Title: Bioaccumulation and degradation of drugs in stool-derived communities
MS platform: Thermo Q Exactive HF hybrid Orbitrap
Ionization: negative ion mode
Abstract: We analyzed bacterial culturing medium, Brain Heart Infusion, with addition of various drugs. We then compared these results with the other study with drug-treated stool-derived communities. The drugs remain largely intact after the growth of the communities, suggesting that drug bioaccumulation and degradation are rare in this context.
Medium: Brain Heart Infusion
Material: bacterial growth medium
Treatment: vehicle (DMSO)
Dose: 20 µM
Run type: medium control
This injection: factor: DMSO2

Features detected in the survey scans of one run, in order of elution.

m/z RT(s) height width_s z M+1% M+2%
140.035 57 4.8e5 8 - - -
244.968 57 4.8e5 4 - - -
302.065 57 4.6e5 5 - - -
415.220 57 4.0e5 2 - - -
198.023 57 4.0e5 5 - - -
213.124 57 3.3e5 4 - - -
223.020 57 3.2e5 12 - - -
146.082 57 2.8e5 4 - - -
273.092 57 2.6e5 4 - - -
246.098 57 2.4e5 2 - - -
217.012 57 2.2e5 3 - - -
201.088 57 2.0e5 3 - - -
87.008 58 1.1e6 5 - - -
89.260 58 7.7e5 4 - - -
94.994 58 7.6e5 5 - - -
88.788 58 7.1e5 5 - - -
160.061 58 7.0e5 4 - - -
308.135 58 6.1e5 3 - - -
256.077 58 4.2e5 3 - - -
232.028 58 4.2e5 5 - - -
408.168 58 3.7e5 2 - - -
315.125 58 3.3e5 3 - - -
410.250 58 2.5e5 3 - - -
482.214 58 2.3e5 2 - - -
226.109 58 2.2e5 6 - - -
179.056 58 1.3e6 3 - - -
144.991 58 7.5e5 16 - - -
290.034 58 7.1e5 6 - - -
332.097 58 6.4e5 3 - - -
258.008 58 2.6e5 7 - - -
122.975 58 2.3e5 8 - - -
381.129 58 2.2e5 2 - - -
186.045 59 1.1e6 5 - - -
263.125 59 7.5e5 4 - - -
229.033 59 5.0e5 4 - - -
130.992 59 2.6e5 5 - - -
255.026 59 2.3e5 7 - - -
260.078 59 2.0e5 4 - - -
194.988 59 1.9e5 17 - - -
226.995 59 2.3e5 7 - - -
260.970 59 8.4e5 4 - - -
354.204 60 1.2e6 17 - - -
98.024 60 9.8e5 3 - - -
392.204 60 8.2e5 5 - - -
265.093 60 2.8e5 3 - - -
116.664 60 1.1e6 4 - - -
220.065 60 6.5e5 10 - - -
260.023 60 4.5e5 3 - - -
269.034 60 3.3e5 7 - - -
345.039 60 2.4e5 5 - - -
409.246 61 1.1e6 18 - - -
117.375 61 1.1e6 3 - - -
257.947 61 5.5e5 7 - - -
472.230 61 4.8e5 6 - - -
313.102 61 4.1e5 3 - - -
182.118 61 3.9e5 9 - - -
390.180 61 3.7e5 14 - - -
291.008 61 3.5e5 13 - - -
209.070 61 5.7e5 5 - - -
347.193 61 6.8e5 4 - - -
117.998 61 6.2e5 5 - - -
263.044 61 3.1e5 3 - - -
235.046 62 8.8e5 4 - - -
165.022 62 8.7e5 9 - - -
345.094 62 4.4e5 5 - - -
176.997 62 4.3e5 47 - - -
449.204 62 3.9e5 4 - - -
350.139 62 3.6e5 3 - - -
271.963 62 5.3e5 4 - - -
273.002 62 4.6e5 6 - - -
446.215 62 4.4e5 3 - - -
236.089 62 3.8e5 6 - - -
341.088 62 3.7e5 10 - - -
287.957 62 2.9e5 2 - - -
209.004 62 2.8e5 9 - - -
84.013 62 1.8e5 4 - - -
216.944 63 1.4e6 6 - - -
231.012 63 8.0e5 7 - - -
273.073 63 4.5e5 7 - - -
287.086 63 3.2e5 7 - - -
226.995 63 2.9e5 9 - - -
233.066 63 1.6e5 4 - - -
114.019 63 2.6e5 4 - - -
122.975 63 2.4e5 18 - - -
189.040 63 2.3e5 3 - - -
355.207 63 1.4e5 4 - - -
433.176 63 3.3e5 4 - - -
305.024 63 3.0e5 3 - - -
112.963 63 2.6e5 5 - - -
269.034 63 2.3e5 5 - - -
425.241 64 1.3e6 10 1 29 -
399.189 64 8.4e5 4 - - -
128.931 64 7.6e5 7 - - -
117.375 64 6.7e5 3 - - -
152.035 64 5.6e5 5 - - -
227.067 64 2.8e5 6 - - -
320.099 64 2.7e5 7 - - -
187.941 64 2.7e5 10 - - -
535.187 64 2.4e5 3 - - -
103.039 64 2.1e5 8 - - -
240.017 64 2.0e5 6 - - -
247.002 64 1.4e5 5 - - -
343.151 64 1.4e6 8 - - -
325.013 64 3.6e5 6 - - -
397.034 64 2.9e5 4 - - -
193.995 64 2.3e5 7 - - -
233.084 64 2.0e5 4 - - -
337.030 64 1.9e5 5 - - -
501.200 65 5.0e5 3 1 41 -
470.172 65 4.9e5 4 - - -
365.097 65 3.8e5 5 - - -
473.166 65 2.4e5 5 - - -
453.163 65 1.9e5 2 - - -
388.188 65 1.8e5 8 - - -
226.072 65 1.2e6 6 1 13 -
315.120 65 3.1e5 4 - - -
263.104 65 2.1e5 3 - - -
261.065 65 2.0e5 5 - - -
232.932 65 1.3e5 8 - - -
181.098 65 7.9e5 4 - - -
226.085 65 5.7e5 5 - - -
344.155 65 2.0e5 4 - - -
226.040 65 1.7e5 3 - - -
438.200 65 1.7e5 3 - - -
278.067 65 1.6e5 3 - - -
349.013 65 1.5e5 5 - - -
188.998 65 1.3e5 38 - - -
64.769 65 1.3e5 5 - - -
212.104 66 7.0e5 6 - - -
165.066 66 5.3e5 4 - - -
293.076 66 2.8e5 6 - - -
507.154 66 1.8e5 4 - - -
214.072 66 1.6e5 6 - - -
363.029 66 1.4e5 3 - - -
203.049 66 1.4e5 6 - - -
204.981 66 1.3e5 4 - - -
519.159 66 6.6e5 4 1 24 -
153.066 66 2.6e5 3 - - -
233.155 66 2.2e5 7 - - -
111.008 66 2.0e5 4 - - -
600.272 66 1.4e5 4 - - -
114.024 66 1.4e5 10 - - -
428.167 67 1.4e5 5 - - -
116.994 68 8.6e5 2 - - -
263.080 68 2.4e5 7 - - -
509.169 68 1.7e5 3 - - -
257.006 68 1.4e5 12 - - -
131.071 68 1.3e5 9 - - -
455.215 68 1.2e6 4 1 25 -
487.187 68 1.2e6 4 1 20 -
148.062 68 8.7e5 7 - - -
283.130 68 2.7e5 10 - - -
228.100 68 2.7e5 6 - - -
167.082 68 2.2e5 4 - - -
475.182 68 2.1e5 3 - - -
317.135 68 2.1e5 5 - - -
238.049 68 2.0e5 7 - - -
472.188 68 1.8e5 4 - - -
111.008 68 1.7e5 4 - - -
143.034 68 1.6e5 9 - - -
430.183 68 1.6e5 2 - - -
372.214 68 1.6e5 6 - - -
369.038 68 1.4e5 6 - - -
168.066 68 1.1e6 7 1 12 -
202.108 68 7.6e5 6 - - -
316.065 68 2.5e5 6 - - -
196.072 68 2.1e5 6 - - -
248.078 68 2.0e5 8 - - -
169.061 68 1.8e5 6 - - -
500.216 68 1.8e5 4 - - -
147.029 69 1.3e6 7 1 7 -
101.024 69 7.8e5 6 - - -
179.038 69 3.1e5 14 - - -
186.077 69 2.6e5 6 - - -
477.197 69 1.3e5 4 - - -
174.077 69 1.4e6 4 1 8 -
227.038 70 3.2e5 3 - - -
164.035 70 1.7e5 9 - - -
225.147 70 1.6e5 3 - - -
203.997 70 5.4e5 7 - - -
182.093 70 3.4e5 6 - - -
327.029 70 2.5e5 13 - - -
256.119 70 2.2e5 12 - - -
201.051 70 2.0e5 7 - - -
568.299 70 1.8e5 16 - - -
230.067 70 4.9e5 7 - - -
502.231 70 2.1e5 9 - - -
279.018 70 2.1e5 10 - - -
273.146 70 1.7e5 10 - - -
126.055 70 1.4e5 13 - - -
211.072 71 1.4e6 5 - - -
376.165 71 4.9e5 16 1 28 30
403.184 71 2.2e5 15 - - -
296.125 71 1.7e5 11 - - -
160.842 71 1.5e5 17 - - -
314.115 71 1.3e5 7 - - -
310.097 71 2.5e5 8 - - -
326.111 71 1.8e5 6 - - -
175.061 72 6.0e5 11 - - -
335.092 72 2.1e5 10 - - -
157.011 72 1.8e5 10 - - -
80.916 72 1.0e6 2 - - -
258.092 72 3.2e5 8 - - -
171.946 72 3.2e5 17 - - -
389.147 72 1.4e5 6 - - -
210.088 72 1.3e5 8 - - -
78.918 73 1.1e6 2 - - -
130.050 73 7.8e5 2 - - -
226.120 73 4.2e5 8 - - -
364.152 73 1.7e5 8 - - -
185.056 73 1.5e5 6 - - -
213.124 73 7.1e5 13 - - -
199.072 73 1.3e5 8 - - -
239.077 73 2.0e5 5 - - -
206.013 73 1.9e5 12 - - -
319.946 73 1.8e5 4 - - -
131.034 74 2.7e5 7 - - -
160.051 74 1.4e5 6 - - -
362.111 74 1.3e5 10 - - -
204.041 74 1.2e6 6 1 10 -
149.045 74 4.4e5 6 - - -
197.012 74 1.4e5 10 - - -
227.170 74 1.3e5 5 - - -
320.125 75 6.0e5 8 1 20 -
345.121 75 5.5e5 9 1 18 -
379.041 75 4.8e5 7 - - -
381.039 75 4.7e5 7 - - -
356.044 75 2.4e5 5 - - -
317.948 75 1.9e5 5 - - -
454.181 75 1.7e5 14 - - -
230.970 75 1.7e5 5 - - -
228.971 75 1.3e5 10 - - -
195.051 75 3.1e5 5 - - -
354.046 75 2.5e5 5 - - -
206.789 75 2.1e5 11 - - -
222.765 75 1.6e5 11 - - -
299.115 76 1.4e6 9 1 18 -
113.024 76 2.8e5 13 - - -
227.038 76 2.3e5 3 - - -
333.083 76 1.8e5 8 - - -
257.114 76 6.0e5 10 1 12 -
183.113 76 5.9e5 13 - - -
227.168 76 2.7e5 7 - - -
112.964 76 1.6e5 6 - - -
226.986 77 3.4e5 5 - - -
309.046 77 2.6e5 7 - - -
311.044 77 2.2e5 8 - - -
259.055 77 2.0e5 4 - - -
321.071 77 1.8e5 7 - - -
100.933 77 9.7e5 27 - - -
287.004 77 8.1e5 6 - - -
373.173 77 3.6e5 3 - - -
435.188 77 3.6e5 5 1 33 -
224.988 77 3.3e5 4 - - -
116.996 77 2.0e5 8 - - -
527.227 77 2.0e5 10 - - -
444.182 77 1.6e5 16 - - -
339.120 77 1.4e5 10 - - -
89.026 77 1.3e5 7 - - -
307.030 78 2.4e5 8 - - -
309.028 78 2.4e5 9 - - -
146.065 78 1.4e5 4 - - -
289.002 78 7.0e5 7 1 16 -
182.045 78 5.1e5 10 - - -
227.117 78 1.5e5 5 - - -
89.043 78 1.4e5 6 - - -
314.172 79 5.6e5 19 - - -
358.162 79 3.0e5 6 - - -
276.120 79 2.4e5 4 - - -
338.136 79 2.0e5 4 - - -
450.189 79 1.3e5 7 - - -
140.985 79 2.3e5 33 - - -
163.006 79 1.4e5 6 - - -
229.976 79 1.3e5 6 - - -
177.040 79 6.1e5 14 - - -
294.689 79 4.3e5 6 - - -
261.109 79 1.7e5 5 - - -
215.067 79 1.4e5 15 - - -
250.057 80 5.0e5 8 - - -
380.146 80 4.7e5 6 1 22 -
394.098 80 4.4e5 9 1 20 93
198.038 80 2.2e5 6 - - -
287.014 80 1.4e5 6 - - -
224.763 80 1.4e5 10 - - -
296.687 80 4.4e5 6 - - -
197.093 80 3.4e5 14 - - -
251.023 80 3.0e5 9 - - -
252.737 80 2.6e5 5 - - -
335.110 80 2.1e5 5 - - -
375.605 80 1.8e5 8 - - -
292.691 80 1.8e5 6 - - -
182.824 80 1.7e5 9 - - -
298.685 80 1.5e5 8 - - -
329.658 80 1.5e5 7 - - -
373.607 80 1.4e5 5 - - -
204.791 80 1.4e5 11 - - -
331.012 81 4.0e5 7 - - -
297.028 81 2.7e5 7 - - -
240.028 81 2.7e5 9 - - -
331.655 81 1.7e5 4 - - -
285.708 81 1.4e5 10 - - -
257.024 81 1.4e5 10 - - -
285.976 81 7.1e5 5 - - -
283.978 81 7.0e5 6 - - -
204.051 81 5.3e5 8 - - -
114.019 81 4.3e5 9 - - -
329.015 81 4.0e5 7 - - -
250.739 81 3.9e5 9 - - -
285.065 81 2.5e5 11 - - -
196.061 81 1.8e5 7 - - -
289.012 81 1.7e5 19 - - -
507.165 81 1.5e5 8 - - -
130.057 81 1.4e5 5 - - -
171.041 82 6.1e5 5 - - -
505.167 82 1.7e5 8 - - -
341.016 82 1.5e5 6 - - -
248.741 82 1.4e5 9 - - -
339.057 82 1.4e5 6 - - -
108.045 82 1.3e5 21 - - -
241.002 82 4.6e5 4 - - -
250.092 82 3.6e5 10 - - -
227.091 82 1.8e5 9 - - -
383.146 82 1.7e5 7 - - -
337.004 82 1.5e5 5 - - -
281.998 82 1.4e5 8 - - -
339.002 82 1.3e5 4 - - -
290.136 82 1.3e5 4 - - -
239.004 82 4.4e5 5 - - -
356.146 82 3.2e5 5 - - -
307.012 82 2.5e5 3 - - -
247.076 82 1.6e5 7 - - -
225.100 82 1.5e5 2 - - -
478.202 82 1.3e5 9 - - -
387.189 83 3.7e5 5 - - -
305.014 83 2.2e5 3 - - -
290.015 83 1.3e5 3 - - -
243.099 83 1.1e6 9 1 13 -
219.077 83 7.4e5 9 1 14 -
273.071 83 3.2e5 5 - - -
432.163 83 2.4e5 8 - - -
165.066 83 2.0e5 5 - - -
157.061 83 1.7e5 8 - - -
262.092 84 8.5e5 8 - - -
113.035 84 4.9e5 10 - - -
181.098 84 3.1e5 5 - - -
202.018 84 3.1e5 8 - - -
226.085 84 2.4e5 5 - - -
303.083 84 1.8e5 8 - - -
96.008 84 1.7e5 7 - - -
287.994 84 1.5e5 13 - - -
409.173 84 1.4e5 6 - - -
425.241 84 9.8e5 9 1 28 -
453.200 84 7.2e5 5 1 24 -
475.184 84 4.9e5 4 1 28 -
267.109 84 3.8e5 9 - - -
477.199 84 3.8e5 10 - - -
262.039 84 3.3e5 8 - - -
325.013 84 3.3e5 5 - - -
430.147 84 2.9e5 4 - - -
436.184 84 2.8e5 5 - - -
511.183 84 2.2e5 4 - - -
71.013 84 1.9e5 16 - - -
248.078 84 1.5e5 9 - - -
451.184 84 1.1e6 4 1 23 -
293.136 84 5.5e5 5 - - -
385.173 84 4.3e5 4 - - -
487.184 84 3.8e5 5 1 30 -
293.076 84 2.1e5 7 - - -
101.933 84 1.3e5 29 - - -
263.071 85 1.1e6 17 - - -
100.933 85 1.1e6 16 - - -
144.923 85 7.6e5 32 - - -
61.987 85 7.0e5 15 - - -
167.001 85 3.5e5 8 - - -
199.108 85 3.4e5 12 - - -
316.151 85 3.0e5 4 - - -
489.199 85 2.7e5 7 - - -
359.146 85 2.5e5 5 - - -
406.162 85 2.3e5 5 - - -
338.110 85 2.1e5 7 - - -
421.173 85 1.8e5 5 - - -
361.162 85 1.7e5 8 - - -
158.050 85 1.3e5 13 - - -
427.184 85 1.3e5 5 - - -
314.115 85 1.1e6 6 1 27 -
382.162 85 5.6e5 6 1 21 -
201.088 85 4.8e5 10 - - -
189.096 85 2.1e5 8 - - -
213.088 85 1.8e5 10 - - -
274.130 85 1.6e5 14 - - -
325.185 85 1.5e5 12 - - -
260.114 85 1.5e5 8 - - -
215.973 86 2.8e5 11 - - -
391.136 86 1.6e5 7 - - -
361.126 86 1.4e5 6 - - -
275.095 86 1.3e5 11 - - -
270.099 86 3.2e5 5 - - -
384.178 86 2.3e5 7 - - -
395.146 86 1.9e5 6 - - -
116.920 86 1.5e5 20 - - -
